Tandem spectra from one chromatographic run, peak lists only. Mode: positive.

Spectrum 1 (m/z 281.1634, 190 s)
strong (>30%): 151.027 150.027 149.023
medium (5-30%): 281.165 207.095 206.085 123.035
weak (<5%): 122.035 206.100 121.030 198.122

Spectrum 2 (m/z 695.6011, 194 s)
strong (>30%): 351.308 695.597
medium (5-30%): 580.536 635.456
weak (<5%): 350.303

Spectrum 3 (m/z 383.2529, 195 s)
strong (>30%): 323.225 383.255
medium (5-30%): 301.141
weak (<5%): 309.206 157.098

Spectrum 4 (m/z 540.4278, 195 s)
strong (>30%): 540.426 523.407
medium (5-30%): 191.107 505.420 253.107 235.097 165.094 271.117 211.096 489.054 505.083 400.987 523.103 209.119 487.417 193.085 207.102
weak (<5%): 431.067 469.404 415.033 372.974 487.374 459.419 251.199 461.380 149.100 207.174 189.080 217.089 439.354

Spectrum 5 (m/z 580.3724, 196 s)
strong (>30%): 302.143 301.144 219.174 562.500
medium (5-30%): 545.481 562.480 563.468 563.498 539.282 301.169 527.437
weak (<5%): 302.259 580.366 545.509 526.468

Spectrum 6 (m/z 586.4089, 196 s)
strong (>30%): 569.381 586.413
medium (5-30%): 119.087 551.427 411.314 302.309 439.335 135.080
weak (<5%): 297.244 551.370 568.388 533.426 133.097 527.348 523.475 289.248 261.212 281.135 189.163 368.208

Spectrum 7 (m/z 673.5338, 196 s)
strong (>30%): 329.243 673.532
medium (5-30%): 367.284 613.504 532.037
weak (<5%): 389.259 468.380 637.450 638.488 578.086 389.273 613.407 638.190 399.236

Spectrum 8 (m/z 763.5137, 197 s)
strong (>30%): 653.515 727.547 383.245 635.483 727.513 309.209 616.172 401.247 485.370 703.478 653.469 419.336 401.278 705.460 667.550 745.483
medium (5-30%): 746.478 419.181 475.318 457.276 219.178 184.076 727.602 419.220
weak (<5%): 219.083

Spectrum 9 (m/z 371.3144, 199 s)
strong (>30%): 371.319 59.063 330.246 129.056
medium (5-30%): 259.184 147.065 111.048 354.344 88.111 268.987 354.364 353.318 355.091 354.320 318.311 354.304
weak (<5%): 101.024 101.066 95.090 310.302 85.103 162.135 353.292

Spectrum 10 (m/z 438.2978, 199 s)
strong (>30%): 421.271 169.025
medium (5-30%): 438.295 113.000
weak (<5%): 403.344

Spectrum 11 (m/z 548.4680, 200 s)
strong (>30%): 531.274 531.439
medium (5-30%): 119.086 279.232 251.199 397.201 513.424 263.128 411.179 539.918 133.064 495.420 531.315
weak (<5%): 489.276 419.322 513.443 291.231 531.377 209.153 123.116 195.135 173.156 333.294 397.180 385.341

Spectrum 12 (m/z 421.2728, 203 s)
strong (>30%): 386.329 169.028 421.279 113.000 314.010 404.351
medium (5-30%): 256.948 403.360 361.153 143.120 257.001 386.354

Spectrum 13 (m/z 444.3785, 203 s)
strong (>30%): 444.380 59.062
medium (5-30%): 324.227 427.250 409.359 381.370 255.236
weak (<5%): 185.119 135.080

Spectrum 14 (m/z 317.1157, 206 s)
strong (>30%): 317.114
medium (5-30%): 281.252 256.976 214.954 263.238 59.067
weak (<5%): 256.960 282.246

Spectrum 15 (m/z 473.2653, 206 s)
strong (>30%): 473.264 413.264
medium (5-30%): 413.291 59.067 83.061 59.060
weak (<5%): 301.149 88.116 88.107 301.136

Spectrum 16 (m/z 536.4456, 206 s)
strong (>30%): 478.385 460.375
medium (5-30%): 519.451 281.051 519.414 519.143 442.361 140.069 395.335 501.400 59.062
weak (<5%): 145.114 518.465 500.457 476.292 104.104 184.081 184.073 146.157 137.060 519.213 460.398 460.426

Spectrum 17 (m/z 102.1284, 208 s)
strong (>30%): 102.128 60.047
medium (5-30%): 60.084
weak (<5%): 58.068 84.083 61.070

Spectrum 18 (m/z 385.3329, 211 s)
strong (>30%): 385.328
medium (5-30%): 324.330 59.062
weak (<5%): 289.928 88.115 303.166 367.292 101.062

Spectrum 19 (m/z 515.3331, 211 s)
strong (>30%): 515.338
medium (5-30%): 471.344 453.327
weak (<5%): 455.308 231.099 336.335 125.106 480.377 498.322 301.146 498.395 237.096 455.222 385.202 498.360 414.283 466.347 171.028 364.257 227.088 413.257 175.033 480.397 420.357 414.261 59.061 178.171 227.095 498.423 497.444

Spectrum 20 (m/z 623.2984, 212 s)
strong (>30%): 623.299
medium (5-30%): 59.062 588.497
weak (<5%): 563.354 563.220

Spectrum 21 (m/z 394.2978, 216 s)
strong (>30%): 394.301
medium (5-30%): 151.028 150.026 149.023 152.030
weak (<5%): 377.326 195.125 116.144 169.036 168.037 282.160 377.249 71.088 359.241 88.114 170.048 167.047 57.073 281.174 72.087 59.064 163.070 359.159 293.181 377.350

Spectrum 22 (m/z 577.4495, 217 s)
strong (>30%): 559.470
medium (5-30%): 560.478 391.358 541.464 435.350 463.386 279.235 519.338 405.377 413.270 523.459 568.933 435.330 523.441 280.230 524.451
weak (<5%): 480.392 173.156 293.245 477.388 575.503 265.216 429.377 542.430 532.295 513.455 261.215 269.715 297.245 447.315 417.379 277.216 281.243 347.276 335.293 560.335

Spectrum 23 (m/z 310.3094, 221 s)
strong (>30%): 310.307
medium (5-30%): 293.278 293.176 205.078 149.029 275.271
weak (<5%): 184.167 101.058 85.099 293.160 69.076 149.020 55.053

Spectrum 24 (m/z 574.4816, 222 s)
strong (>30%): 557.451 279.158 149.023
medium (5-30%): 205.084 277.217 279.232 539.439 521.443 302.216
weak (<5%): 539.463 373.304 251.183 296.183 455.347 301.210 473.368 295.225 293.239 387.313 473.350 515.317 487.391 133.096

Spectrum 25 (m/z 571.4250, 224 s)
strong (>30%): 571.430
medium (5-30%): 413.262 451.345 554.479
weak (<5%): 433.361 508.475 490.451 562.910 511.310 511.373 511.283 433.319 59.069 536.460 518.468 490.475 536.481 117.093 451.294 321.234 373.958 293.207 319.218 451.330 508.447 508.507 460.011 409.272 321.248 59.062 256.235 562.939 293.225 461.343 177.109 183.208

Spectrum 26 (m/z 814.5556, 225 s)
strong (>30%): 814.554
medium (5-30%): 796.550 184.072
weak (<5%): 778.546 755.463 631.476 414.269

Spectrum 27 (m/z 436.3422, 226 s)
strong (>30%): 436.347 391.281
medium (5-30%): 149.023 419.374 279.158 167.035 377.126
weak (<5%): 383.318 419.327 376.248 184.072 177.112 418.359

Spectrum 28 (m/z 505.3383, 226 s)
strong (>30%): 496.876 59.064 488.285 115.086 392.286 133.082 497.381 470.366
medium (5-30%): 150.028 503.766 463.279 445.130 445.350 362.224 309.204 149.026 373.303 177.113 167.027 488.356 445.410 165.085 133.065 57.076 337.216 145.097 89.058 73.034 71.089 265.172 188.157 470.385 445.161 155.097
weak (<5%): 280.162 177.103

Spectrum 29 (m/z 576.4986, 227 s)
strong (>30%): 576.493 559.470 279.232
medium (5-30%): 541.463
weak (<5%): 523.440 447.353 449.353 149.022 137.132 293.249 558.466 151.146 305.251

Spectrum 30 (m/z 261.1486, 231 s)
strong (>30%): 98.974 159.033 244.156
medium (5-30%): 141.002 139.999 158.994 160.033

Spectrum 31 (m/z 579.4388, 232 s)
strong (>30%): 301.141 579.437
medium (5-30%): 561.488
weak (<5%): 543.470 403.363

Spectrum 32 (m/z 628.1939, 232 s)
strong (>30%): 371.099 628.193 355.070
medium (5-30%): 445.120 223.064 267.000 281.052 341.017 429.093 593.158 297.083
weak (<5%): 207.031 241.076 611.161 389.111 611.189

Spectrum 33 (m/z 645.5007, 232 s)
strong (>30%): 645.493
medium (5-30%): 184.073
weak (<5%): 124.999

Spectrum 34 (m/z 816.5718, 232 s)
strong (>30%): 816.571
medium (5-30%): 798.558 184.072
weak (<5%): 716.488 799.627

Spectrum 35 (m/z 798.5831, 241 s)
strong (>30%): 391.282 780.549
medium (5-30%): 149.023 184.072 279.158
weak (<5%): 167.034 408.307 261.146

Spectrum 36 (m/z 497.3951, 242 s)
strong (>30%): 497.393
medium (5-30%): 59.063 415.273 184.073
weak (<5%): 479.335 377.124 480.405 462.405 372.962 447.381 437.302 185.072 377.312 364.022 124.998 437.131 437.284 338.914

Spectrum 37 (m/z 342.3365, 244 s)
strong (>30%): 301.141 325.310 342.333
medium (5-30%): 307.297 199.171 289.286 227.198 177.167 167.142 213.185 149.131 237.223
weak (<5%): 71.087 241.220 219.213 255.236 69.072 135.117 139.112 57.072 195.176 209.191 85.102 181.162 223.205 185.151 111.084 155.178 163.147 143.108 307.258 233.230 55.067 301.175 99.118 171.143

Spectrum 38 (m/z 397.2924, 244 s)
strong (>30%): 397.290
medium (5-30%): 285.165 173.041 338.347 155.029
weak (<5%): 109.106 59.064 316.294 309.183 155.041 172.045

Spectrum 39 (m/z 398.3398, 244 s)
strong (>30%): 398.337 338.343
medium (5-30%): 363.315 156.035 155.031 381.378 380.333 285.163 381.332 363.328 173.046 174.042
weak (<5%): 74.101 88.111 339.346 286.168 97.069

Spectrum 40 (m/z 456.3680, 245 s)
strong (>30%): 439.347 351.325 415.274 456.372 333.311 439.328
medium (5-30%): 315.302 421.349 379.316 414.273 395.360 335.328 205.207 361.306 421.323 297.236 396.299 149.130 281.242 175.147 83.099 377.346 343.303 341.248 341.318 151.079 127.078 139.114 69.071
weak (<5%): 437.940 155.112 121.100 209.153 344.938 317.324 279.255

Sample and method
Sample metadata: method: QTOF positive mode; run type: standard; material: pooled human plasma standard
Data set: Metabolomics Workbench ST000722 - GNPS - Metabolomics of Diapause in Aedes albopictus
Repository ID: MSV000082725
